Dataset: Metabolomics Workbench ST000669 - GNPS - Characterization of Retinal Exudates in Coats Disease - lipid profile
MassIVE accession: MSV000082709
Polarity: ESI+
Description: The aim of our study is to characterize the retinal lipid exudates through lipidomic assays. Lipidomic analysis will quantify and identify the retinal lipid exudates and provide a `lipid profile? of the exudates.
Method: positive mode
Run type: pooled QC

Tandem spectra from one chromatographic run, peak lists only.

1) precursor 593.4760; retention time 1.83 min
593.4693 100
576.4657 7
575.4666 52
575.4286 3
558.4563 78
557.4467 37
540.4473 12
540.4248 5
539.4406 3
535.3895 5
534.2786 16
534.2537 7
533.3783 3
533.3456 25
533.3065 8
529.4593 4
521.4291 7
487.1979 3
474.2596 15
464.3716 3
462.3631 4
461.3594 8
450.3406 4
449.3614 3
435.3511 9
433.3262 4
403.3567 9
389.3394 4
295.2255 4
291.2336 4
280.2340 22
279.2306 27
278.2195 6
277.2151 6
209.1567 4
59.0636 3

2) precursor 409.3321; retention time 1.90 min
409.3275 100
391.2659 4
373.2974 2
307.2328 5
293.2201 1
265.1808 4
233.1479 3
219.1417 6
207.1263 3
195.1085 2
179.1054 2
179.0991 1
165.0930 4
151.0744 6
150.0251 5
149.0243 14
113.1278 2
85.1041 2
57.0709 3

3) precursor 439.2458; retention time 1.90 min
439.2440 14
379.2160 22
337.2016 14
320.1972 3
319.1938 100
318.2356 1
318.1839 1
305.1792 1
263.1234 2
207.1030 1
159.1134 1
135.0796 2
119.0858 2

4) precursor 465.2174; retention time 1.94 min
448.3579 5
448.3456 2
448.3223 2
448.2336 4
447.3507 2
430.3387 4
429.3427 2
412.3346 4
412.3081 4
342.0204 2
338.9915 2
331.1467 51
319.1909 2
313.1353 8
299.1216 8
281.1103 11
259.0140 10
257.0036 2
238.0856 2
237.1626 23
236.1570 2
235.1470 100
225.0663 5
224.1723 3
223.1454 11
222.1366 2
220.1238 33
213.0461 4
197.0734 9
181.1028 4
171.1391 2
167.0605 6
165.0445 2
145.1015 3
131.0864 5
119.0867 11

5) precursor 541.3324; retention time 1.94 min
541.3290 100
524.4373 44
523.4310 50
523.3422 9
506.4207 66
506.3799 7
505.4202 32
504.3493 12
488.4294 8
488.4036 15
487.4169 5
481.2739 5
481.1804 16
481.1583 26
480.9829 10
470.4155 7
470.4018 6
469.4135 15
455.1562 5
437.1679 19
435.1762 11
421.1835 6
411.1629 18
393.1638 42
327.2023 12
317.2715 8
299.2530 7
281.2414 11
263.2336 5
261.2041 6
225.1907 5
219.1677 17
187.1544 4
185.0749 5
184.0743 10
104.1099 17

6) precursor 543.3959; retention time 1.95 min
543.3988 100
525.3919 2
508.3223 1
490.4089 1
487.1574 14
484.2493 2
484.2139 2
483.1942 6
472.4246 1
325.2131 1
280.9914 1
59.0644 1

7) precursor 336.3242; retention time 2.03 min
336.3197 50
319.3044 17
319.2831 59
319.2509 5
301.2836 13
257.2452 6
189.1644 1
169.1576 4
151.0941 100
150.0239 1
149.0298 1
147.0798 2
135.1134 3
133.0851 9
109.0969 10
107.0874 9
107.0701 3
97.0656 5
95.0848 6
89.0599 22
81.0726 2
71.0840 2
69.0725 4
55.0616 1

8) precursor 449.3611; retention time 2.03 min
449.3570 100
431.3586 31
431.3421 13
431.3230 9
413.3388 22
403.3545 72
395.3313 4
393.0714 17
279.2273 16
117.0753 7
95.0833 8
59.0722 16
59.0619 19

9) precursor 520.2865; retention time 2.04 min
520.2841 16
503.2528 100
502.3513 4
502.3329 6
502.3001 2
461.2340 8
447.1915 40
433.1426 8
401.1888 2
377.0931 2
369.1667 1
313.1221 29
283.1056 9
257.0478 4
227.0501 6
184.0721 36
175.0221 3
171.1174 2
133.0718 3
124.9964 2
107.0869 1
104.1061 9
83.0498 2

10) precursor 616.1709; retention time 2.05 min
616.1723 100
598.4504 2
557.2911 6
557.1583 17
554.2881 1
498.1605 3
451.2242 2
451.2158 2
417.2385 2
416.2538 1
415.2621 1
415.2470 2
338.2340 2
337.2371 1
133.0826 2

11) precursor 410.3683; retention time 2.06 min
393.2479 13
375.2552 25
149.0220 22
59.0630 100

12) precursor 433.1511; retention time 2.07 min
433.1526 100
416.2275 1
416.2111 1
377.0912 36
335.1732 18
321.0275 21
310.9002 1
297.1168 1
279.1119 12
271.2037 10
244.9944 6
243.1747 2
241.0650 2
227.0849 1
226.9935 1
225.0763 1
223.0509 14
215.1409 6
213.1650 3
211.0580 1
205.0393 2
193.0398 2
177.1160 1
175.0086 1
165.0287 2
163.1168 1
159.0800 5
147.1153 5
147.0187 4
143.0876 1
141.0682 1
133.1006 1
131.0865 1
119.0837 1
117.0111 1
57.0713 3

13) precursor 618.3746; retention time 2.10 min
618.3748 100
616.3788 1
531.2726 3
397.1969 1
119.0839 1
88.1127 29
88.0790 1

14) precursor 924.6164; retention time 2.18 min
924.6176 16
864.6395 1
864.4977 1
548.3018 2
531.2704 6
510.3581 3
394.3508 100
393.1188 1
377.3250 59
195.1220 34
133.0864 1

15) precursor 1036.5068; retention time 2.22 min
1036.5037 29
548.2957 42
547.2728 1
531.2709 100
506.3595 2
489.2153 1
411.1824 2
397.1996 5
307.1134 2
263.1266 2
133.0647 1
119.0848 3

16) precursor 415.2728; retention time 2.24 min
373.2290 5
355.2527 2
355.2153 24
331.2149 1
313.2028 23
296.1982 2
295.1936 100
159.0073 2
119.0856 2
98.9748 1

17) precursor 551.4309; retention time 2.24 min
551.4288 72
534.2832 92
533.2771 4
491.2281 2
491.1414 2
414.1935 4
414.1763 2
413.1797 5
400.2076 5
399.2028 5
313.2040 27
310.1361 4
309.1368 3
295.1931 100
294.2642 3
282.1407 1
280.1261 2
279.1250 2
266.1355 4
265.1346 2
264.1284 2
263.1190 1
238.1700 4
237.1635 4
236.1469 1
134.0687 3
133.0641 5
121.0943 2
120.0880 11
119.0869 19
59.0636 2

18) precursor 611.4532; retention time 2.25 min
611.4454 33
594.4797 23
576.4681 26
569.4423 8
558.4564 11
551.4321 92
551.3840 1
551.2702 1
540.4482 4
530.4683 2
524.3763 2
510.3417 3
434.3405 1
404.3630 5
403.3442 2
390.3478 2
355.2170 10
354.2279 1
331.2159 2
315.2416 1
313.2037 28
298.2445 1
297.2408 2
296.2314 2
296.1965 1
295.1941 100
294.2096 1
280.2350 7
279.2338 9
278.2170 2
277.2099 3
260.2082 1
185.1190 1
184.0715 2
164.1516 2

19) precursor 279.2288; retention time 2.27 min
279.2313 17
237.0647 1
219.0911 7
219.0747 3
219.0533 15
219.0325 3
219.0153 14
205.0839 7
201.0465 45
183.0335 5
177.0407 8
177.0052 13
173.0525 6
171.0371 7
167.0261 1
159.1049 2
159.0310 36
158.9962 84
149.0230 71
147.1105 1
135.1157 1
133.0204 2
129.0641 2
122.9993 2
121.0389 1
121.0289 3
116.9883 4
98.9754 100
93.0348 1
83.0872 2
81.0753 3
71.9513 1
67.0583 3
57.0725 2
56.9653 1
54.9863 4

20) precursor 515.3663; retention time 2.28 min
515.3629 100
498.4041 9
480.4099 11
462.3895 3
456.2924 7
456.2658 2
455.2866 15
453.1713 3
452.4032 10
444.3849 2
434.3958 5
429.1864 7
429.1669 3
411.1782 6
295.1844 2
291.1954 4
291.1777 2
273.1882 5
273.1798 3
265.1770 26
247.1669 21
237.1468 5
235.1303 4
199.1577 2
181.1620 1
175.1473 1

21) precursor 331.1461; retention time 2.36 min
314.1416 23
313.1300 3
299.1185 20
281.1091 33
268.2683 2
251.1440 14
250.1932 5
240.0732 9
236.1253 7
236.1130 7
235.1472 64
234.1458 2
223.1501 9
220.1437 4
220.1234 100
219.1156 6
206.0906 10
205.0984 49
150.0256 34
149.0230 35
145.1011 9
129.0684 10
98.9892 4
92.0539 7
91.0535 29

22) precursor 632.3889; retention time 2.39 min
632.3973 100
615.5162 25
615.4857 2
615.4107 6
615.3425 1
615.1604 1
614.4319 7
597.5236 2
597.3718 2
573.1516 1
572.4253 1
533.2962 1
512.3101 5
506.9702 5
350.2990 3
328.2327 1
327.2278 5
317.2636 5
299.2595 13
281.2464 18
263.2368 3
245.2271 2
185.0918 1
184.0693 1
165.1238 1
153.1631 1
149.1328 1
133.0893 1
133.0665 1
123.1170 1
123.0841 1
119.0844 1
111.1165 1
102.1281 20
100.1104 1
59.0632 1

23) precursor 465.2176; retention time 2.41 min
465.2141 3
447.3428 1
430.3769 3
405.2126 8
403.2250 14
402.3474 5
384.3357 1
361.2062 2
361.1963 7
331.1760 2
331.1444 79
313.1367 4
299.1123 7
281.1137 7
251.1452 5
237.1562 16
235.1481 100
225.0690 4
223.1475 24
220.1208 40
209.1257 8
208.1295 3
197.0678 10
172.1412 2
165.0504 3
135.0791 2
131.0849 2
119.0803 7
88.1104 2

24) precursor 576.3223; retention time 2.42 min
576.3288 100
559.3930 6
559.2886 11
558.4693 13
558.4545 4
558.4287 6
540.4506 5
540.4269 15
531.2807 35
531.2522 22
522.4208 2
516.3310 5
516.3128 5
516.2903 11
480.9979 5
462.3760 14
456.2509 3
435.2583 2
372.3327 3
321.2030 14
263.1359 4
187.1376 1
133.0820 1
119.0821 4
88.1119 13

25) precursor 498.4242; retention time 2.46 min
498.4263 100
481.4430 1
481.3965 16
463.3894 1
438.2963 2
390.9734 2
385.0034 1
372.9784 12
344.9398 4
321.2050 1
316.9098 6
285.1824 24
284.1778 30
283.1713 11
271.1533 2
216.0496 1
199.1671 1
195.1246 1
186.0778 1
184.0742 3
179.1205 4
178.1157 2
177.1109 4
135.0896 4
134.0894 7
133.0846 8
104.1089 1
95.0834 1
91.0669 1
90.0680 1
89.0603 9

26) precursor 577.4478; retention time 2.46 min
559.4703 100
559.4342 4
541.4534 44
523.4528 19
521.3431 4
517.3307 2
517.3035 8
447.3435 9
437.1632 2
435.3547 9
431.3839 5
413.1498 7
405.3723 3
399.3226 3
391.3614 12
377.3295 5
375.3626 20
339.2151 5
321.2093 71
295.1919 13
293.2503 5
279.2263 17
277.2118 4
263.2267 3
191.1752 3
185.1149 14
149.1377 4
149.0895 2
139.1131 8
135.1177 2
109.0992 3
107.0790 3
95.0851 2
81.0723 5

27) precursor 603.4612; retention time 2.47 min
603.4664 81
376.3254 2
339.2222 16
321.2089 100

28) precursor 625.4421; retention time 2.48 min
625.4421 100
617.4722 7
584.2753 2
565.3456 3
563.3153 15
524.3721 31
343.2031 4
184.0719 2
104.1103 2
59.0777 2
59.0636 6

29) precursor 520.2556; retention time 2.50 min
520.2556 29
518.5977 1
503.4402 1
503.4085 9
503.3183 5
503.2337 95
502.3293 4
485.3886 4
479.2020 4
467.3747 2
460.2304 1
450.1746 2
447.1552 2
433.1517 54
377.0889 100
321.0280 37
304.2323 2
279.1116 4
271.2135 2
241.0647 3
240.1630 2
239.1623 4
223.0531 3
215.1458 1
184.0701 9
175.0123 3
147.0209 11
129.0157 3
104.1046 1
57.0741 1

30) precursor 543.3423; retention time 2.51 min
543.3455 100
525.4355 2
513.8231 1
513.8013 6
506.3603 11
504.7964 1
503.2407 4
490.4372 4
483.1940 2
477.2404 2
459.2204 3
403.9781 2
395.1707 7
341.2967 6
330.2087 1
329.1964 3
319.2172 2
316.9550 2
240.0996 1
162.9506 1
104.1067 7
89.0610 1
86.0976 1

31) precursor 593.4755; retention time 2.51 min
593.4714 100
576.4700 38
575.4643 8
558.4576 56
557.4484 5
540.4631 3
540.4489 2
540.4335 9
533.3345 1
522.4354 3
504.4271 2
476.3921 3
475.3876 2
474.3127 1
462.3750 1
462.3594 5
461.3610 3
444.3587 2
443.3715 1
426.3304 3
418.3814 2
417.3688 2
404.3579 6
390.3505 5
291.2335 4
290.2156 2
280.2343 5
279.2332 5
277.2158 3
224.1627 1
197.1365 1
195.1387 1
184.0708 1
171.0983 1
165.1266 1
155.1098 1

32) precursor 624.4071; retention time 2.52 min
624.4095 100
607.4619 3
606.4969 2
606.4075 9
606.3884 2
589.4858 4
589.4173 8
580.3453 8
580.3080 4
563.3186 2
562.3133 59
543.3467 1
508.2985 2
507.2888 1
506.2983 12
506.2847 6
506.2625 1
459.2158 2
447.2015 3
445.4125 1
297.0585 1
277.2175 1
236.9846 1
184.0724 3
105.1127 1
88.1112 2
59.0621 28

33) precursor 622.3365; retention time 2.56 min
622.3354 100
620.3546 1
592.3345 1
592.3143 1
562.3625 1
562.3129 9
562.2155 1
562.1785 1
506.2871 10
503.2366 3
477.1973 1
459.2213 2
459.1931 1
447.2212 2
447.2049 1
323.2252 1
282.0361 1
184.0731 13
162.9467 2
104.1078 5
86.0976 1

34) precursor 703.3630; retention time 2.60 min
703.3585 9
662.2911 24
661.3174 58
659.2772 1
644.3211 1
643.3090 100

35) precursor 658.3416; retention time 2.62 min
656.3461 4
641.3154 100
640.3051 10
640.2663 2
639.3102 13
639.2812 3
638.3093 12
637.3060 8
585.2517 27
584.2502 13
583.2430 7
582.2458 6
581.2413 5
529.2003 7
528.1972 2
528.1745 4
527.1893 2
526.1779 2
396.0957 4
339.0311 1
337.0268 2

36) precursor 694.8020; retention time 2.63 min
694.8013 96
693.1550 3
693.1029 2
686.7928 5
686.2873 59
677.3749 7
665.3038 2
656.2829 45
654.3256 4
637.2967 100
634.4388 16
628.2519 2
581.2355 49
579.5275 26
525.1741 9
469.1117 1
393.0872 3
393.0787 1
184.0746 2
147.1168 2
59.0863 2
59.0630 23

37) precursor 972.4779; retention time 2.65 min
972.4788 23
655.3304 1
654.3287 32
638.3070 4
637.3006 100
581.2405 16
525.1769 2

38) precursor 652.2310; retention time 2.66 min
645.2981 3
644.3208 11
643.3152 2
643.2917 4
637.3118 2
637.2913 1
635.3412 1
635.2890 100
599.8047 2
592.4409 5
591.4554 4
579.2354 4
579.2186 1
322.2058 6
321.2050 1
297.1191 1
186.0761 1
185.0763 1
184.0777 2
184.0684 2

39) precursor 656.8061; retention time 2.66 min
656.8068 14
654.3275 7
648.2992 2
640.3099 4
639.3080 100
638.3035 3
637.3003 45
584.2454 1
583.2450 43
582.2416 10
581.2364 19
527.1839 9
526.1793 5
525.1779 4
471.1217 2
470.1151 1
395.0906 2
394.0846 2
393.0838 2
339.0257 1
338.0251 2
337.0245 3

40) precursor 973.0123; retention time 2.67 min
655.3325 15
654.3281 28
639.3110 2
638.3060 53
637.3006 100
582.2434 7
581.2400 16
525.1752 3
